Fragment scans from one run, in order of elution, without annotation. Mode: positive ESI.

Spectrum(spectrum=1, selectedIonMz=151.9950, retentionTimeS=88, peak_list={72.933: 37, 72.940: 34, 92.052: 49, 107.041: 19, 109.056: 9, 110.036: 17, 110.056: 34, 113.964: 80, 115.042: 20, 135.028: 100, 136.040: 9, 137.025: 9, 138.016: 9, 138.055: 9})

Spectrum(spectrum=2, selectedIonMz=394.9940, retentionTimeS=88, peak_list={170.971: 30, 249.030: 30, 270.035: 32, 290.020: 28, 293.012: 48, 303.013: 47, 305.023: 43, 305.057: 27, 317.026: 32, 321.027: 34, 345.010: 100, 355.249: 30, 361.008: 89, 377.012: 85})

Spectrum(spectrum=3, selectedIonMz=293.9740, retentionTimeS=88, peak_list={130.973: 27, 139.044: 21, 159.047: 31, 191.028: 21, 191.039: 16, 247.059: 29, 249.045: 16, 252.037: 21, 256.259: 25, 275.031: 18, 275.054: 100, 276.054: 19, 277.029: 18, 278.999: 17})

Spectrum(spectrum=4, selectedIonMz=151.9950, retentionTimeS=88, peak_list={72.937: 4, 81.036: 5, 92.044: 7, 92.052: 24, 110.061: 12, 113.958: 10, 113.966: 12, 126.036: 4, 133.010: 5, 134.048: 5, 135.029: 100, 136.012: 9, 137.009: 5, 137.060: 7})

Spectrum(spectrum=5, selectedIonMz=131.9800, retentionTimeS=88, peak_list={69.056: 4, 77.041: 46, 78.036: 6, 79.059: 4, 80.014: 4, 93.070: 5, 104.051: 100, 105.033: 50, 107.054: 8, 113.048: 5, 116.031: 9, 116.051: 6, 126.958: 6})

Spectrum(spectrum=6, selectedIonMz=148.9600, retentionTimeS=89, peak_list={78.998: 28, 86.020: 18, 88.981: 51, 92.049: 33, 102.012: 16, 107.036: 10, 109.050: 27, 110.029: 11, 110.057: 11, 121.032: 33, 123.060: 26, 130.008: 100, 132.046: 12, 135.029: 72})

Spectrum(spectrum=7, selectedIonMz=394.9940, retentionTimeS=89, peak_list={98.974: 27, 240.908: 41, 277.023: 36, 289.023: 28, 293.028: 63, 303.010: 35, 305.027: 38, 317.021: 36, 321.017: 46, 345.020: 84, 349.007: 54, 361.000: 71, 363.016: 32, 377.013: 100})

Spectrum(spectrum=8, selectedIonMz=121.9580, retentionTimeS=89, peak_list={77.033: 7, 78.029: 100, 80.050: 7, 81.073: 10, 96.042: 7})

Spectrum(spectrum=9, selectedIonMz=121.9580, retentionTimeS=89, peak_list={78.035: 100, 95.051: 10, 106.067: 18})

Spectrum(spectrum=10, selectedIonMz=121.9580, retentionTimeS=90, peak_list={78.037: 100, 83.045: 31, 95.051: 41, 106.027: 41})

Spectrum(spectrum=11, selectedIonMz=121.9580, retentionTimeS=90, peak_list={96.040: 100, 109.052: 72})

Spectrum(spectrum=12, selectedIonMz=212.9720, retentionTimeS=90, peak_list={116.033: 51, 128.027: 29, 139.038: 37, 142.911: 37, 144.022: 34, 146.042: 73, 150.966: 29, 153.081: 40, 171.023: 100, 172.016: 47, 173.007: 66, 187.148: 32, 191.015: 41, 199.133: 48})

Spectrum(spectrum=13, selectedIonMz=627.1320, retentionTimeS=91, peak_list={212.981: 13, 224.992: 13, 231.091: 14, 264.061: 72, 360.980: 20, 448.036: 15, 534.053: 19, 535.067: 31, 551.016: 20, 552.012: 22, 563.075: 51, 591.070: 100, 609.082: 16, 610.184: 15})

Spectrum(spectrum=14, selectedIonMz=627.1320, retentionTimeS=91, peak_list={303.023: 27, 363.033: 26, 388.008: 45, 405.961: 25, 551.024: 86, 562.576: 31, 563.072: 40, 563.432: 26, 564.072: 26, 573.057: 33, 591.071: 92, 592.051: 40, 594.055: 33, 609.079: 100})

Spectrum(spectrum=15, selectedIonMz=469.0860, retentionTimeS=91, peak_list={282.286: 22, 335.035: 82, 343.042: 22, 353.001: 20, 373.047: 45, 377.046: 28, 391.069: 47, 417.810: 31, 422.131: 25, 424.087: 27, 435.038: 100, 436.041: 20, 451.270: 18, 453.053: 26})

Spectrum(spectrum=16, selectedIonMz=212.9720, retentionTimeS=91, peak_list={128.027: 65, 128.956: 82, 129.015: 44, 139.045: 25, 140.030: 58, 150.965: 27, 157.011: 33, 161.038: 29, 162.053: 30, 171.019: 86, 172.020: 59, 173.004: 100, 197.003: 32, 199.019: 33})

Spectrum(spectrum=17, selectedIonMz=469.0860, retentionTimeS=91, peak_list={160.034: 16, 273.036: 14, 289.014: 10, 317.027: 28, 328.976: 17, 335.034: 29, 337.029: 11, 361.033: 11, 373.048: 28, 377.039: 10, 391.060: 47, 435.041: 100, 436.050: 29, 453.043: 36})

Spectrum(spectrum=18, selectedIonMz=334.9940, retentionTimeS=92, peak_list={83.089: 29, 149.988: 33, 161.053: 26, 161.200: 29, 169.183: 25, 193.099: 25, 232.972: 32, 253.950: 40, 276.007: 100, 276.961: 66, 303.010: 34, 303.023: 69, 317.017: 42, 321.026: 53})

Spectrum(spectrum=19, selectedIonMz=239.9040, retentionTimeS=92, peak_list={154.987: 8, 174.029: 9, 182.002: 100, 183.031: 8, 183.147: 11, 183.925: 20, 198.038: 21, 199.019: 10, 200.010: 54, 201.013: 13, 209.062: 18, 220.991: 11, 222.038: 10, 223.025: 11})

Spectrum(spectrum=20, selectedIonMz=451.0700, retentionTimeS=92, peak_list={111.044: 39, 116.024: 57, 136.953: 59, 276.061: 33, 317.023: 33, 321.037: 61, 328.968: 42, 328.987: 42, 330.987: 35, 335.033: 100, 350.986: 36, 361.041: 51, 375.021: 52, 375.988: 37})

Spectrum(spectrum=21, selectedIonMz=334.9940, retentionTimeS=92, peak_list={209.951: 13, 274.967: 14, 276.001: 14, 276.016: 13, 276.971: 29, 289.019: 13, 290.021: 17, 290.036: 12, 292.043: 16, 294.981: 19, 303.016: 100, 316.038: 18, 317.017: 22, 321.022: 25})

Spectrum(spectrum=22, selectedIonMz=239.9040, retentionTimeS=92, peak_list={91.018: 7, 97.971: 6, 127.995: 10, 142.043: 6, 153.053: 6, 156.021: 18, 181.912: 7, 182.002: 100, 193.014: 9, 199.015: 16, 200.010: 40, 200.027: 5, 203.020: 14, 218.026: 6})

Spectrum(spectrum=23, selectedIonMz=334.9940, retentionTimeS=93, peak_list={159.080: 14, 206.103: 10, 249.999: 13, 252.879: 12, 276.965: 10, 290.026: 30, 293.021: 15, 294.019: 13, 303.018: 100, 318.048: 10, 319.039: 20, 320.050: 18, 321.026: 20, 321.062: 17})

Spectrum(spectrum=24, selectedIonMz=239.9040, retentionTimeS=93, peak_list={88.982: 9, 156.024: 14, 182.004: 100, 182.978: 12, 183.004: 13, 183.110: 10, 183.939: 9, 195.117: 13, 197.991: 9, 198.985: 19, 200.013: 58, 203.008: 9, 223.027: 18, 224.097: 9})

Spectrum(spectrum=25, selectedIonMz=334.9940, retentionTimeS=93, peak_list={253.977: 14, 254.872: 21, 265.029: 15, 266.027: 14, 276.011: 60, 290.025: 21, 291.043: 17, 293.025: 43, 294.023: 43, 294.057: 16, 299.041: 20, 303.017: 100, 317.023: 44, 319.042: 27})

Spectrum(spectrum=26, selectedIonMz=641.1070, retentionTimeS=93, peak_list={399.007: 26, 438.048: 51, 458.991: 37, 466.991: 72, 479.071: 26, 484.985: 64, 486.009: 30, 508.889: 36, 579.065: 30, 605.053: 100, 606.049: 25, 607.067: 29, 623.059: 26, 626.049: 37})

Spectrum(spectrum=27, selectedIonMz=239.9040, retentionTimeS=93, peak_list={136.072: 9, 154.006: 8, 180.970: 5, 182.001: 100, 183.003: 26, 183.931: 13, 198.035: 5, 199.034: 6, 200.009: 37, 201.037: 20, 221.012: 5, 223.027: 24, 224.007: 8, 226.034: 5})

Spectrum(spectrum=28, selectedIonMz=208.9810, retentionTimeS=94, peak_list={71.058: 8, 85.988: 6, 96.963: 5, 126.951: 7, 135.044: 7, 161.052: 6, 163.038: 6, 165.056: 8, 166.957: 7, 171.023: 15, 183.158: 9, 185.992: 5, 191.032: 100, 192.042: 22})

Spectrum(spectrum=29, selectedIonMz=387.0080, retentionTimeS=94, peak_list={261.978: 85, 263.973: 16, 300.015: 21, 301.028: 12, 305.957: 32, 305.974: 100, 321.017: 12, 327.208: 12, 331.970: 13, 345.014: 45, 346.018: 32, 368.248: 12, 372.031: 33, 373.035: 16})

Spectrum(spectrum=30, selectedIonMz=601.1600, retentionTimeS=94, peak_list={306.348: 27, 332.030: 21, 346.977: 18, 359.032: 100, 376.025: 24, 377.037: 40, 384.065: 19, 428.053: 24, 445.062: 20, 446.064: 26, 457.072: 45, 463.084: 41, 522.069: 19, 583.128: 39})

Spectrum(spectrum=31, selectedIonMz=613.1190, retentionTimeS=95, peak_list={303.024: 7, 382.054: 5, 387.962: 6, 410.052: 9, 438.040: 100, 439.049: 12, 456.040: 31, 456.058: 19, 457.049: 14, 471.998: 7, 496.464: 9, 577.063: 15, 595.081: 12, 598.358: 7})

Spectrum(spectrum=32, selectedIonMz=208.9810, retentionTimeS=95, peak_list={135.041: 4, 138.963: 4, 142.909: 4, 147.045: 5, 149.019: 5, 150.944: 5, 163.036: 7, 166.958: 10, 167.975: 5, 169.006: 5, 171.022: 22, 191.032: 100, 192.037: 14, 192.976: 7})

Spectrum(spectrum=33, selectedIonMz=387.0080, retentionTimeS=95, peak_list={259.956: 15, 261.971: 33, 261.982: 100, 305.963: 32, 305.979: 29, 306.966: 16, 325.042: 18, 327.219: 23, 345.014: 32, 368.048: 29, 368.235: 19, 371.228: 24, 372.020: 23, 372.036: 22})

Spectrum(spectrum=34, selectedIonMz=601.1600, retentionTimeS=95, peak_list={235.004: 43, 377.042: 100, 384.069: 32, 389.039: 37, 415.066: 33, 417.071: 40, 438.453: 44, 463.070: 67, 464.067: 34, 464.090: 42, 470.427: 41, 505.095: 80, 510.976: 46, 522.055: 59})

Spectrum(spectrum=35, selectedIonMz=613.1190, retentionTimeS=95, peak_list={293.017: 14, 404.072: 17, 406.006: 11, 410.048: 19, 438.037: 100, 439.037: 17, 440.047: 11, 456.049: 46, 457.027: 19, 457.065: 14, 470.964: 28, 474.047: 20, 527.266: 12, 578.069: 14})

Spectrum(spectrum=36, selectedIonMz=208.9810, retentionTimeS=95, peak_list={135.042: 5, 137.071: 6, 138.966: 5, 149.082: 6, 152.067: 5, 163.039: 5, 165.066: 16, 166.959: 12, 169.008: 5, 169.988: 7, 171.022: 23, 191.033: 100, 192.039: 10, 193.047: 5})

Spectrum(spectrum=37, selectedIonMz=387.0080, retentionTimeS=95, peak_list={259.982: 19, 261.979: 100, 262.982: 10, 301.024: 15, 305.965: 66, 305.987: 17, 306.082: 13, 306.972: 13, 327.204: 21, 328.043: 11, 345.011: 10, 346.018: 18, 358.956: 17, 372.031: 15})

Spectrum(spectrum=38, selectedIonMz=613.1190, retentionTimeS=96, peak_list={91.055: 9, 140.029: 16, 303.021: 9, 438.042: 100, 439.043: 37, 450.048: 9, 456.033: 19, 456.050: 59, 457.067: 15, 475.056: 19, 509.221: 13, 518.042: 10, 535.243: 8, 577.070: 37})

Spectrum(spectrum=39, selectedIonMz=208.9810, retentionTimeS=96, peak_list={107.051: 3, 134.044: 3, 135.044: 5, 156.976: 4, 163.036: 12, 166.957: 4, 169.003: 5, 171.024: 19, 183.174: 4, 183.931: 6, 185.128: 3, 191.033: 100, 192.037: 11})

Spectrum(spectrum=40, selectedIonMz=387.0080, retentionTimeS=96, peak_list={140.031: 19, 259.966: 14, 261.978: 100, 262.985: 16, 263.080: 10, 296.063: 9, 305.971: 73, 306.977: 9, 321.012: 15, 323.077: 11, 327.000: 17, 327.209: 39, 345.015: 37, 372.014: 9})

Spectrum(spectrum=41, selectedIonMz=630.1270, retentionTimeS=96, peak_list={111.046: 34, 188.985: 36, 206.046: 32, 261.002: 25, 303.013: 45, 386.004: 28, 405.998: 100, 428.970: 33, 454.992: 43, 457.073: 31, 534.021: 28, 557.515: 40, 594.067: 36, 612.428: 40})

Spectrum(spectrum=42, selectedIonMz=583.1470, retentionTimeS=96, peak_list={216.980: 79, 343.063: 44, 359.034: 100, 360.025: 59, 377.035: 62, 377.054: 55, 381.228: 41, 464.086: 27, 481.089: 28, 505.086: 41, 522.053: 45, 522.084: 26, 523.056: 42, 536.050: 39})

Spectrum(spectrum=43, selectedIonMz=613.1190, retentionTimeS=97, peak_list={111.045: 15, 171.064: 24, 403.028: 21, 407.995: 12, 409.205: 27, 410.047: 13, 438.042: 100, 439.046: 31, 456.040: 41, 456.062: 47, 474.060: 12, 570.136: 16, 577.059: 12, 595.066: 17})

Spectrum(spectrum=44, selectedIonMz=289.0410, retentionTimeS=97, peak_list={145.010: 29, 180.039: 25, 187.056: 20, 188.998: 28, 207.020: 31, 207.031: 44, 235.060: 41, 236.257: 29, 245.043: 21, 246.049: 27, 247.059: 26, 248.027: 21, 264.061: 39, 275.055: 100})

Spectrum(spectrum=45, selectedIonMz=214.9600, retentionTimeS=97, peak_list={129.007: 36, 131.952: 38, 141.008: 55, 160.041: 91, 169.017: 100, 171.025: 58, 172.991: 66, 182.005: 51, 183.928: 55, 191.043: 42, 197.003: 73, 198.029: 41, 201.038: 37, 203.142: 37})

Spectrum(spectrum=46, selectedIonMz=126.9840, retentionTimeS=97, peak_list={68.010: 32, 70.025: 36, 95.027: 90, 96.006: 90, 97.013: 29, 102.047: 32, 110.039: 51, 112.039: 100})

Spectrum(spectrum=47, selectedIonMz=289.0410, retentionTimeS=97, peak_list={151.035: 21, 188.911: 13, 207.029: 55, 231.933: 12, 245.046: 19, 247.017: 29, 247.063: 18, 250.994: 14, 254.053: 13, 263.059: 14, 264.068: 30, 265.067: 16, 275.048: 100, 275.066: 35})

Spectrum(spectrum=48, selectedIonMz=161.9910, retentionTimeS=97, peak_list={102.995: 5, 116.050: 13, 134.060: 4, 135.028: 4, 144.044: 100, 145.050: 10, 146.025: 7, 148.037: 6})

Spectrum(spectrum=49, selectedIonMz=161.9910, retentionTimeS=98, peak_list={89.033: 5, 107.050: 5, 116.048: 9, 122.059: 8, 133.048: 5, 142.905: 5, 143.082: 3, 144.013: 3, 144.043: 100, 145.049: 15})

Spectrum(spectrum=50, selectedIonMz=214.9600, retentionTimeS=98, peak_list={76.073: 40, 111.042: 34, 124.896: 29, 142.904: 22, 159.003: 21, 165.924: 23, 172.999: 26, 183.005: 20, 183.932: 29, 196.012: 24, 197.018: 32, 200.017: 22, 201.046: 100, 202.045: 25})

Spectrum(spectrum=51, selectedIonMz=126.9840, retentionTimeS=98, peak_list={68.009: 8, 68.015: 8, 70.033: 12, 71.038: 12, 80.051: 12, 84.014: 7, 84.046: 8, 88.983: 12, 95.025: 67, 96.004: 100, 96.065: 34, 109.038: 15, 112.039: 42, 112.049: 12})

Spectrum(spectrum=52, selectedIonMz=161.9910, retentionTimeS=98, peak_list={106.066: 4, 107.047: 4, 116.049: 11, 134.061: 8, 135.064: 9, 144.045: 100, 145.047: 5, 146.074: 5, 148.037: 3})

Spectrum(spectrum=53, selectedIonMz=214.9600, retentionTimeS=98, peak_list={116.109: 38, 154.040: 37, 154.990: 46, 155.022: 63, 155.065: 51, 159.081: 42, 165.914: 100, 173.002: 58, 173.135: 99, 178.049: 40, 189.061: 73, 199.021: 58, 199.059: 43, 200.007: 57})

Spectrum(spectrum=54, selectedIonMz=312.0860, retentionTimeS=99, peak_list={162.077: 9, 180.088: 100, 181.090: 10, 232.017: 5, 248.013: 4, 276.007: 76, 277.010: 9, 294.018: 29})

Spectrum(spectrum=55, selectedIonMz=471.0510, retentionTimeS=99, peak_list={177.054: 3, 435.040: 100, 436.038: 23, 437.056: 4, 438.036: 6, 453.049: 28, 454.043: 6})

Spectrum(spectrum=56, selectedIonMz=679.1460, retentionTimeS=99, peak_list={226.048: 29, 332.973: 35, 438.042: 70, 447.047: 31, 456.039: 29, 504.055: 47, 505.045: 29, 505.068: 36, 522.057: 100, 523.054: 33, 605.037: 33, 643.089: 36, 661.074: 33, 663.092: 31})

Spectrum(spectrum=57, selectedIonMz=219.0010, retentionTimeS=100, peak_list={141.016: 58, 142.906: 25, 158.057: 24, 166.953: 36, 178.050: 46, 181.013: 70, 181.999: 52, 183.928: 25, 186.029: 40, 200.051: 29, 200.998: 24, 201.039: 43, 202.054: 100, 206.095: 26})

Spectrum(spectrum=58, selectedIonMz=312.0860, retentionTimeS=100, peak_list={162.076: 10, 180.088: 100, 181.088: 12, 232.016: 9, 276.008: 90, 277.004: 5, 277.018: 3, 294.018: 42, 295.019: 5})

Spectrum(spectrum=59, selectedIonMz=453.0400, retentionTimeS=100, peak_list={100.014: 26, 250.046: 37, 260.996: 22, 292.996: 24, 319.994: 21, 328.965: 29, 330.967: 69, 330.990: 100, 352.988: 35, 374.984: 23, 394.002: 24, 396.958: 30, 429.037: 22, 438.244: 34})

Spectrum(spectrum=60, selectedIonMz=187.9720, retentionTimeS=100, peak_list={80.972: 20, 99.008: 19, 130.046: 14, 130.073: 15, 135.030: 22, 135.043: 63, 147.042: 23, 163.045: 26, 171.021: 28, 172.018: 15, 172.930: 15, 172.942: 17, 173.005: 100, 173.944: 16})

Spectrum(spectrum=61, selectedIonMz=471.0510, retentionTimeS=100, peak_list={324.046: 4, 435.040: 100, 436.040: 20, 438.034: 7, 438.058: 4, 453.050: 30, 454.053: 4})

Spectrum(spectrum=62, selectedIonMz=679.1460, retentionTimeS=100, peak_list={224.976: 21, 387.976: 23, 438.038: 86, 456.053: 38, 457.049: 20, 504.043: 53, 504.065: 24, 505.046: 20, 522.067: 100, 523.068: 31, 540.071: 48, 615.121: 20, 643.075: 23, 661.080: 36})

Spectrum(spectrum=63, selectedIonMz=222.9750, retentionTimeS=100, peak_list={97.970: 25, 132.043: 82, 141.978: 15, 142.906: 26, 160.039: 52, 162.055: 16, 163.059: 15, 165.048: 17, 181.978: 17, 183.019: 24, 183.934: 26, 185.007: 15, 188.036: 47, 206.044: 100})

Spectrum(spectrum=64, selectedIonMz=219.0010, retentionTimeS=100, peak_list={135.025: 26, 141.009: 37, 146.002: 19, 158.063: 19, 160.956: 16, 178.054: 22, 181.998: 22, 194.051: 30, 200.009: 35, 200.053: 15, 201.041: 70, 202.043: 100, 204.094: 30, 205.055: 19})

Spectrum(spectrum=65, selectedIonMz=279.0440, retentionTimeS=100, peak_list={177.957: 4, 193.955: 6, 195.968: 9, 201.046: 100, 202.054: 9})

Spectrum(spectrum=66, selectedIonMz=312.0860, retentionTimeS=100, peak_list={162.078: 11, 163.062: 5, 180.088: 100, 181.089: 12, 232.019: 6, 276.008: 87, 277.013: 7, 293.031: 3, 294.019: 40, 295.024: 3})

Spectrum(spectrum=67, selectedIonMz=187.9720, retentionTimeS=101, peak_list={132.042: 72, 135.040: 59, 135.049: 51, 136.070: 36, 146.034: 36, 147.024: 33, 149.024: 79, 160.038: 40, 169.011: 98, 170.023: 47, 171.014: 50, 171.024: 82, 172.931: 100, 173.030: 31})

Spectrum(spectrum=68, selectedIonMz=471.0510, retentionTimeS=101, peak_list={435.039: 100, 436.028: 5, 436.051: 14, 437.050: 5, 438.036: 4, 453.044: 25, 453.065: 7, 454.055: 6, 471.058: 4})

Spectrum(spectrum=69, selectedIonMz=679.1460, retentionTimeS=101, peak_list={206.046: 17, 299.023: 16, 369.037: 24, 432.063: 37, 438.045: 54, 456.013: 16, 456.054: 25, 457.054: 23, 504.050: 100, 505.050: 39, 522.060: 64, 540.087: 18, 661.085: 34, 662.074: 18})

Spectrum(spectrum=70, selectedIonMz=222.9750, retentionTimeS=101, peak_list={132.046: 91, 139.039: 27, 141.993: 42, 142.905: 48, 144.023: 25, 160.035: 55, 162.057: 26, 177.955: 22, 183.026: 46, 183.929: 44, 184.023: 32, 188.031: 45, 192.061: 34, 206.044: 100})

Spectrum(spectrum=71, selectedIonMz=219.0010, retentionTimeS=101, peak_list={141.008: 26, 145.071: 15, 158.053: 17, 160.038: 29, 172.050: 23, 178.042: 27, 178.054: 18, 181.994: 16, 182.007: 24, 183.022: 17, 200.050: 25, 201.046: 100, 201.064: 16, 202.046: 50})

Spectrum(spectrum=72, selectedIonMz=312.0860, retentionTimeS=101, peak_list={162.077: 7, 180.088: 100, 181.089: 8, 232.016: 3, 276.008: 58, 277.009: 6, 294.018: 26})

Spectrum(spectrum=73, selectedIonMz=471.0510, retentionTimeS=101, peak_list={435.039: 100, 436.041: 18, 438.052: 3, 453.048: 16, 454.048: 8, 456.049: 3})

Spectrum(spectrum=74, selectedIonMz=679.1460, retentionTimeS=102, peak_list={243.011: 20, 438.040: 100, 456.049: 21, 474.077: 32, 504.048: 76, 505.072: 18, 509.916: 19, 510.042: 18, 522.060: 41, 523.059: 18, 523.078: 22, 540.073: 26, 615.061: 24, 661.087: 58})

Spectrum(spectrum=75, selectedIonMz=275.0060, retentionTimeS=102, peak_list={135.043: 5, 191.034: 100, 192.036: 9, 201.044: 12, 232.976: 4, 233.980: 4})

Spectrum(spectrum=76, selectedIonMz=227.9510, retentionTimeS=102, peak_list={111.052: 44, 130.031: 12, 144.015: 12, 156.976: 13, 168.950: 13, 169.018: 63, 169.041: 16, 170.054: 13, 187.019: 15, 189.003: 35, 189.095: 24, 210.045: 18, 212.053: 12, 213.032: 100})

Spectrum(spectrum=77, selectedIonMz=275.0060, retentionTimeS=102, peak_list={191.034: 100, 192.036: 5, 201.047: 8, 247.055: 6})

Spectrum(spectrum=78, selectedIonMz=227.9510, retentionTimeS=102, peak_list={111.049: 10, 121.006: 11, 142.010: 12, 157.001: 12, 160.088: 9, 169.018: 23, 171.018: 10, 186.064: 12, 186.987: 10, 187.019: 18, 188.995: 17, 210.002: 13, 210.041: 17, 213.035: 100})

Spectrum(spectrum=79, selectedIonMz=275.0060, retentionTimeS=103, peak_list={191.034: 100, 192.037: 8, 201.046: 8})

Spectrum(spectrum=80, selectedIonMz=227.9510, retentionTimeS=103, peak_list={82.018: 10, 90.942: 9, 111.046: 13, 129.050: 7, 142.006: 8, 168.946: 8, 169.020: 40, 169.046: 11, 183.023: 9, 187.030: 30, 188.998: 15, 210.046: 17, 213.033: 100, 214.036: 7})

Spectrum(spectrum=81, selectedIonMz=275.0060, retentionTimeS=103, peak_list={83.013: 4, 191.034: 100, 192.037: 10, 201.045: 12})

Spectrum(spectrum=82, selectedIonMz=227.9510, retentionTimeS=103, peak_list={140.953: 8, 141.014: 11, 141.993: 8, 142.996: 10, 143.028: 16, 144.011: 13, 169.020: 45, 170.039: 12, 185.040: 8, 187.020: 9, 187.032: 17, 213.032: 100, 214.020: 8, 214.032: 8})

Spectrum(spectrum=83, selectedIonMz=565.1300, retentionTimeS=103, peak_list={122.017: 38, 171.986: 24, 196.955: 30, 242.944: 52, 289.035: 46, 359.036: 43, 361.951: 26, 427.000: 63, 444.067: 27, 468.960: 26, 472.079: 100, 496.461: 33, 522.050: 52, 532.941: 28})

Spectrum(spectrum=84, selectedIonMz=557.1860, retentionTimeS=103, peak_list={108.967: 21, 145.008: 40, 159.019: 33, 171.024: 40, 195.020: 25, 201.035: 24, 210.177: 20, 213.034: 100, 231.039: 38, 231.050: 29, 318.133: 34, 424.294: 21, 456.056: 29, 471.550: 20})

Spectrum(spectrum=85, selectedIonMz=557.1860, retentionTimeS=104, peak_list={145.008: 71, 157.011: 39, 171.024: 90, 183.016: 85, 201.027: 49, 213.025: 76, 213.035: 72, 231.044: 65, 232.047: 42, 273.059: 100, 279.081: 26, 347.016: 40, 369.010: 31, 522.049: 42})

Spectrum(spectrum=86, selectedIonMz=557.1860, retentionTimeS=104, peak_list={145.008: 44, 171.020: 31, 185.035: 17, 195.025: 19, 201.036: 40, 213.030: 100, 231.043: 86, 329.838: 43, 359.073: 77, 402.009: 17, 463.987: 19, 479.141: 25, 492.073: 15, 543.075: 20})

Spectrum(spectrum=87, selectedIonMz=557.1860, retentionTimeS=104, peak_list={145.007: 23, 157.008: 23, 171.022: 73, 201.031: 30, 213.029: 54, 213.041: 36, 217.024: 27, 231.043: 100, 273.043: 31, 273.058: 29, 335.045: 23, 418.916: 18, 470.908: 33, 542.122: 20})

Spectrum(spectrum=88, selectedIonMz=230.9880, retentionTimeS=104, peak_list={112.051: 9, 171.029: 14, 174.970: 9, 188.995: 17, 189.005: 9, 193.006: 9, 197.006: 40, 198.019: 10, 199.095: 11, 199.113: 13, 213.032: 100, 214.040: 13, 215.022: 29, 215.034: 14})

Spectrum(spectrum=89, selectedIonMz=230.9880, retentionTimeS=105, peak_list={83.052: 15, 93.012: 7, 121.006: 11, 169.047: 14, 175.924: 9, 186.058: 15, 188.992: 7, 197.013: 41, 199.100: 11, 213.033: 100, 214.026: 7, 214.038: 7, 215.022: 19, 217.028: 8})

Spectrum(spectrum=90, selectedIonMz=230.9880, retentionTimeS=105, peak_list={69.032: 7, 102.997: 7, 111.045: 6, 185.050: 6, 186.058: 15, 189.001: 11, 190.076: 7, 195.024: 7, 197.016: 20, 199.103: 21, 213.034: 100, 214.036: 19, 215.025: 16, 217.111: 7})

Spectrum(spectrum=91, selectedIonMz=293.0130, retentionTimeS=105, peak_list={184.103: 9, 191.030: 9, 191.039: 12, 194.100: 17, 207.028: 6, 219.055: 7, 241.096: 8, 247.060: 15, 248.062: 6, 261.016: 9, 264.065: 8, 265.057: 7, 275.054: 100, 276.054: 8})

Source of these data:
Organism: Lecanicillium psalliotae
Instrument: Xevo TQ MS
Study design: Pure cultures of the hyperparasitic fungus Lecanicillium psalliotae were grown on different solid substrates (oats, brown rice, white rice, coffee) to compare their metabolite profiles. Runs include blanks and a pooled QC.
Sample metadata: medium: brown rice; strain: H35
Title: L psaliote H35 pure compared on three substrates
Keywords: Hyperparasite fungi
Repository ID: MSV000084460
